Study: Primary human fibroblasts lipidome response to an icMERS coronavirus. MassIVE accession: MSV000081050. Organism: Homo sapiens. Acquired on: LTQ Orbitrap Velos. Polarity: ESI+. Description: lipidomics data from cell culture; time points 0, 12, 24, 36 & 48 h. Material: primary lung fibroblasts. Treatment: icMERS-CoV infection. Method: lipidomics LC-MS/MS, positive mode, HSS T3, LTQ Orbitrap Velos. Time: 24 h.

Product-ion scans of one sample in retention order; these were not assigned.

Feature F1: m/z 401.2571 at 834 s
peak_mz:
199.0714 200.0873 201.1136 299.2154 300.1750 301.1801 383.4499
RA:
9 9 10 17 44 100 6

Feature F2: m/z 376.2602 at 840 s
peak_mz:
98.1253 293.2580 294.3401 302.2835 331.3386 358.3397 359.3519
RA:
7 17 5 4 10 100 16

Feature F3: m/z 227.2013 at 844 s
peak_mz:
95.0850 97.1011 100.1117 107.0859 109.1015 111.1168 121.1018 125.1329 128.9535 168.1577 181.1946 191.1801 209.1907 227.2024
RA:
5 10 4 3 5 10 4 5 4 3 5 8 17 100

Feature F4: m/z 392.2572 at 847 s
peak_mz:
306.1819 307.1851 308.1871 374.2437
RA:
20 62 100 15

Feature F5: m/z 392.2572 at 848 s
peak_mz:
290.2016 306.2303 307.2080 308.2160 374.2945
RA:
5 10 32 33 100

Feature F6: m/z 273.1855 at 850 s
peak_mz:
149.0710 163.1492 199.1255 203.0900 213.1390 217.1074 229.1173 255.1928
RA:
10 6 4 7 5 38 5 100

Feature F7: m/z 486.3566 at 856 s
peak_mz:
399.3162 400.1924 401.3548 426.3011 468.4064 469.2595
RA:
100 5 4 4 13 45

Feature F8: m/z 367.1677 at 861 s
peak_mz:
149.0705 160.1607 239.2177 249.1116 293.3105 307.1950 309.1122 311.2593 321.3492 331.3846 335.3031 339.3883 340.1979 349.3483
RA:
8 7 6 5 10 21 57 10 10 14 6 6 18 100

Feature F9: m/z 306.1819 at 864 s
peak_mz:
152.0848 176.1217 183.2129 184.1776 222.1497 223.0520 223.9933 233.0555 249.2783 264.1736 278.2804 288.2818 289.2019 292.2305
RA:
15 8 34 49 60 100 9 13 9 15 11 48 19 17

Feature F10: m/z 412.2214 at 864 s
peak_mz:
313.1528 355.1509 356.1584 369.2149 412.2211
RA:
19 100 83 4 75

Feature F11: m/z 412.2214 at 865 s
peak_mz:
313.1507 355.1600 356.1464 369.2113 394.3396 395.3306
RA:
10 42 100 16 6 6

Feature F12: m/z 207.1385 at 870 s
peak_mz:
82.9978 90.9593 101.0981 123.1364 129.1037 135.1703 137.0844 149.1111 151.1429 163.1602 165.1356 166.1629 189.2184 203.1791
RA:
6 44 38 27 100 12 15 9 16 17 14 6 48 6

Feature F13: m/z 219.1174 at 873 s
peak_mz:
91.0564 109.1494 134.9966 140.9512 145.0972 149.1342 163.1824 177.1113 178.0261 201.1463
RA:
100 8 6 50 4 19 8 6 14 20

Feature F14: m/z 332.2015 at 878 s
peak_mz:
177.2096 210.2217 219.0616 233.1085 246.9503 255.1277 269.2216 271.9688 273.0951 276.2162 290.1878 297.1209 314.2244 315.2484
RA:
8 9 40 10 22 23 8 21 11 16 8 32 100 63

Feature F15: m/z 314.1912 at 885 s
peak_mz:
91.0542 105.0334 106.0368 128.9538 150.0646 189.8591 193.1011 194.1070 202.9223 210.1010 255.8901 273.8983 296.1491 296.2948
RA:
36 76 22 14 11 9 9 13 29 24 100 11 11 82

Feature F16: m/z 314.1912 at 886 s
peak_mz:
219.1430 296.3116 297.2268
RA:
25 48 100

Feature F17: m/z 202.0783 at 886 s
peak_mz:
142.1593 173.0965 184.2065 202.0782
RA:
15 1 1 100

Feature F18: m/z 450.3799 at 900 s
peak_mz:
145.0234 289.2226 361.3073 432.5302 433.3819
RA:
13 16 6 11 100

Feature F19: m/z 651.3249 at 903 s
peak_mz:
233.0145 339.9812 355.2511 562.5185 566.2047 591.3653 592.2654 593.5291 607.2611 608.2717 615.2010 623.3798 633.4281 642.3901
RA:
21 21 44 17 29 32 18 71 30 18 17 16 100 27

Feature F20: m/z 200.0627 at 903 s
peak_mz:
199.0547 199.1114 199.1480 199.1774 200.0150 200.0626 200.1013 200.1258 200.1349 200.1626 200.2018 200.2376
RA:
3 1 1 1 1 100 1 1 1 1 12 5

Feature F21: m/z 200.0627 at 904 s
peak_mz:
71.0217 96.1332 100.0547 102.0644 106.1275 116.1021 158.9525 163.9986 177.0862 182.1345 183.1615
RA:
22 16 13 6 19 5 17 9 19 100 6

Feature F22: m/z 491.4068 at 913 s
peak_mz:
269.2000 371.3200 392.4316 417.2704 428.4734 430.0899 431.2131 433.2375 435.2402 446.4303 447.1967 473.3375 474.4066 482.8805
RA:
6 6 6 8 5 7 10 8 33 9 8 100 15 21

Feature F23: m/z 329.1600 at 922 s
peak_mz:
95.0850 98.9841 105.0336 128.9534 149.0595 183.8430 187.1121 192.0741 209.0963 226.8859 227.1422 245.1175 268.2643 269.1896
RA:
5 87 9 9 11 5 31 5 34 23 6 16 100 11

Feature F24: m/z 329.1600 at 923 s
peak_mz:
156.9923 175.0080 209.0345 213.1157 217.1020 245.1648 250.9548 253.0341 259.2682 268.2717 269.1870 273.0200 311.2961 312.3494
RA:
8 5 15 22 16 10 16 45 5 31 26 100 16 5

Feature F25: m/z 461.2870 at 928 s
peak_mz:
140.1782 221.1886 321.3535 341.2909 348.2642 349.3953 362.2079 375.9654 401.3095 405.4597 416.3094 424.9012 443.3786 444.2748
RA:
12 10 21 10 83 16 19 18 38 11 12 13 100 24

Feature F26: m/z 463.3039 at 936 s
peak_mz:
128.9532 133.0858 152.8452 164.9218 181.8260 204.0835 303.1823 349.1075 375.2520 424.8129 447.3724 463.3042
RA:
23 16 8 13 9 9 20 12 14 10 10 100

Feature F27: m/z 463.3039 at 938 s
peak_mz:
349.3424 376.4269 383.4706 405.2596 444.3284 445.3626 446.1963 455.0109
RA:
5 9 12 59 5 25 39 100

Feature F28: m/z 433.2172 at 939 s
peak_mz:
98.9842 105.0336 115.0544 193.1017 210.9510
RA:
16 20 5 100 5

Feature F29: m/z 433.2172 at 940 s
peak_mz:
104.9464 193.1266 309.1980 311.2332 313.2267 321.0116 322.9405 373.1259 397.3775 415.2136 416.3661 424.8233
RA:
38 13 41 5 9 9 8 5 4 100 7 11

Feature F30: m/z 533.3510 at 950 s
peak_mz:
194.9683 313.2191 353.2144 430.2603 431.1239 432.3606 473.3087 475.2829 477.4840 490.9034 515.3740 516.3324 522.0026 524.9932
RA:
59 16 16 17 16 15 23 30 17 21 100 45 22 63

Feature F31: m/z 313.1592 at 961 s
peak_mz:
90.9613 148.9497 217.0880 235.1274 253.2161 257.1137 295.1744
RA:
19 6 67 21 5 13 100

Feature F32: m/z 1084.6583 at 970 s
peak_mz:
329.3461 419.3978 433.2698 441.2507 477.2938 637.4881 697.5092 828.3026 847.3038 877.7976 963.6406 1049.7141 1067.7177 1068.5128
RA:
15 7 8 6 13 6 6 5 6 5 42 9 100 6

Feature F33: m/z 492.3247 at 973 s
peak_mz:
447.4606 474.5551 475.3425 476.0764 483.9049
RA:
5 14 100 6 16

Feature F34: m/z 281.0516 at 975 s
peak_mz:
97.0496 153.1575 179.1505 221.1992 225.2030 235.2957 245.2481 263.2787
RA:
6 7 4 4 4 10 30 100

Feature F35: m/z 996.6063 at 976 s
peak_mz:
251.0866 329.1734 477.2993 521.3554 875.6304 979.5756
RA:
4 13 15 4 37 100

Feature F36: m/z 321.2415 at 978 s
peak_mz:
109.1016 119.0859 123.0806 123.1168 137.1338 149.1335 151.1117 151.1487 219.1765 272.9011 293.1540 303.2316 303.2699 321.2404
RA:
2 1 1 2 1 1 1 1 1 1 2 1 2 100

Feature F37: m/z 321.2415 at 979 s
peak_mz:
139.1154 149.0483 165.1464 179.1979 181.2057 223.2308 233.1696 261.2217 265.2589 275.2487 277.2404 285.2622 303.1842 304.2476
RA:
8 8 7 7 6 7 8 10 10 15 7 14 100 6

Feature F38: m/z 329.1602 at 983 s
peak_mz:
171.1377 175.0263 187.0945 209.1683 212.9341 217.0843 227.1726 251.0682 252.9380 268.3069 269.1303 273.0391 311.2706 312.3131
RA:
5 8 100 12 10 6 7 20 56 54 99 61 36 7

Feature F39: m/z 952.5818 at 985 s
peak_mz:
329.2541 477.3529 831.5308 934.5876 935.6242 936.3792
RA:
8 11 35 7 100 5

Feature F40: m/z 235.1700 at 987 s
peak_mz:
109.0935 113.1371 118.1208 121.0407 139.1282 147.1728 151.1672 161.0857 165.2168 175.1674 179.1626 193.0991 207.2190 217.2709
RA:
18 12 93 13 17 10 57 12 29 25 55 25 28 100

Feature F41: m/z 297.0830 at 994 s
peak_mz:
119.1127 123.1582 137.1122 141.1686 151.1662 181.0880 193.1071 205.2188 209.2516 219.1409 237.2677 251.3053 279.2780 281.0924
RA:
4 5 9 7 16 8 10 7 6 59 5 8 100 100

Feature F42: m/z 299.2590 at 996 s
peak_mz:
149.1821 193.1710 199.1170 201.2082 225.1444 239.1562 241.2068 243.2303 253.1197 257.1568 263.2585 281.2300 282.2614 283.1404
RA:
6 5 6 8 7 27 7 8 13 8 26 100 20 52

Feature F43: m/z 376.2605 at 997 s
peak_mz:
209.2238 267.3094 290.9358 292.1347 293.3334 294.2617 317.2874 330.3554 332.7158 334.3098 335.2213 344.3188 358.3058 359.3248
RA:
15 11 13 28 51 16 13 16 12 14 18 14 100 44

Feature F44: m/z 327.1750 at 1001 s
peak_mz:
70.0686 169.0570 205.1144 207.0678 209.0508 214.1237 221.1181 225.2106 231.1071 233.2532 249.1901 251.0114 267.1003 309.2330
RA:
12 100 12 84 5 9 6 6 5 4 5 25 9 47

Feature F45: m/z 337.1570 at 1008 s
peak_mz:
123.0891 135.0357 179.1156 189.1874 191.1971 193.2133 237.2324 279.1141 281.1609 293.2892 295.2914 301.3688 309.2053 319.3318
RA:
5 6 4 4 7 7 6 9 13 6 4 25 5 100

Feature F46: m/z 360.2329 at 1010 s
peak_mz:
133.0411 205.0995 229.0882 240.3053 258.2755 275.2295 297.1041 301.1101 302.3285 315.1671 333.3933 341.3950 342.3560 343.3970
RA:
19 36 34 26 25 22 25 20 20 100 26 31 90 19

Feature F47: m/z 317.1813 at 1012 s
peak_mz:
117.0057 117.9936 118.9985 149.0034 193.1333 194.0735 195.0808 196.2377 197.1794 229.1019 257.2308 261.2417 299.2309 300.2072
RA:
100 99 33 5 4 17 19 4 4 4 5 4 39 4

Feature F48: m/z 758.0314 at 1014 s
peak_mz:
184.0807 281.0563 299.2050 340.0430 355.1499 429.2947 503.1762 573.4943 697.4872 698.4048 713.9453 722.5032 740.3857 747.2955
RA:
97 100 56 37 35 66 78 38 66 43 35 59 93 48

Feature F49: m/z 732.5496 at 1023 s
peak_mz:
117.0908 133.0862 177.1122 184.0736 490.9697
RA:
11 74 24 100 5

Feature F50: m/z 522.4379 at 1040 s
peak_mz:
145.0399 217.1982 289.2125 361.3728 433.3466 504.6889 505.4886
RA:
12 4 29 7 7 15 100

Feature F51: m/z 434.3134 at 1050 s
peak_mz:
113.0551 169.0399 322.2903 323.2076 349.1206 372.4545 374.0318 374.9857 376.4373 389.2623 390.8452 416.4300 417.3441 425.9718
RA:
9 10 11 38 17 10 19 13 28 17 15 100 44 14

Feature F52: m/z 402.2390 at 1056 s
peak_mz:
119.0547 276.3029 283.3505 317.3441 318.2342 325.1382 339.3583 347.3619 357.0096 365.4256 366.4502 384.3250 385.2920 393.7472
RA:
15 18 66 30 27 15 29 21 60 25 19 100 99 17

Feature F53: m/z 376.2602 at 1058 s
peak_mz:
156.1213 268.8752 278.2961 316.2307 317.1143 318.2536 319.1420 320.2526 331.3380 332.7508 341.2976 345.1920 358.2625 359.3405
RA:
17 22 20 32 24 18 16 17 21 26 18 21 100 67

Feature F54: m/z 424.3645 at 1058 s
peak_mz:
123.0721 128.9538 133.0861 151.0975 177.1131 195.1244 227.2001 239.1490 322.7495 365.1935 367.8716 372.4335 388.2193 406.2353
RA:
6 8 100 11 20 7 8 31 6 9 7 6 9 8

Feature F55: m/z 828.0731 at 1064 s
peak_mz:
340.1556 454.1848 527.5185 692.2696 696.6766 741.7064 742.7607 743.4291 769.6793 782.5575 798.5471 810.2419 811.1720 811.7867
RA:
43 100 5 7 7 19 5 9 9 10 4 8 41 7

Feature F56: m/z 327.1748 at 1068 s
peak_mz:
105.0714 117.0704 183.0605 193.1899 207.0857 209.1169 221.1274 223.1474 233.2012 249.1531 251.0056 267.2099 291.3345 309.2459
RA:
21 18 41 12 15 67 29 29 39 58 100 17 15 86

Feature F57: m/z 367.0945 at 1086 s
peak_mz:
160.0622 195.1021 225.2253 237.1568 239.1341 241.1763 245.1882 265.2734 309.0888 311.2694 325.2664 331.3179 340.1274 349.2806
RA:
6 8 7 6 6 18 7 7 67 11 8 16 25 100

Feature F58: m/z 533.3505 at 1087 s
peak_mz:
379.1003 413.0856 458.4017 470.3692 473.4332 475.4017 477.4099 488.5239 497.2902 503.1025 515.5752 516.5294 524.0441 525.1985
RA:
24 22 21 26 55 63 22 24 19 29 100 69 18 81

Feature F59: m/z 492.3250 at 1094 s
peak_mz:
447.3897 474.5273 475.3635 484.1248
RA:
10 21 100 70

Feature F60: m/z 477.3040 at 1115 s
peak_mz:
102.1277 251.0464 253.0516 307.1088 308.1134 309.1157 363.1749 364.1755 365.1786 421.2401
RA:
40 4 4 11 37 32 11 67 100 9
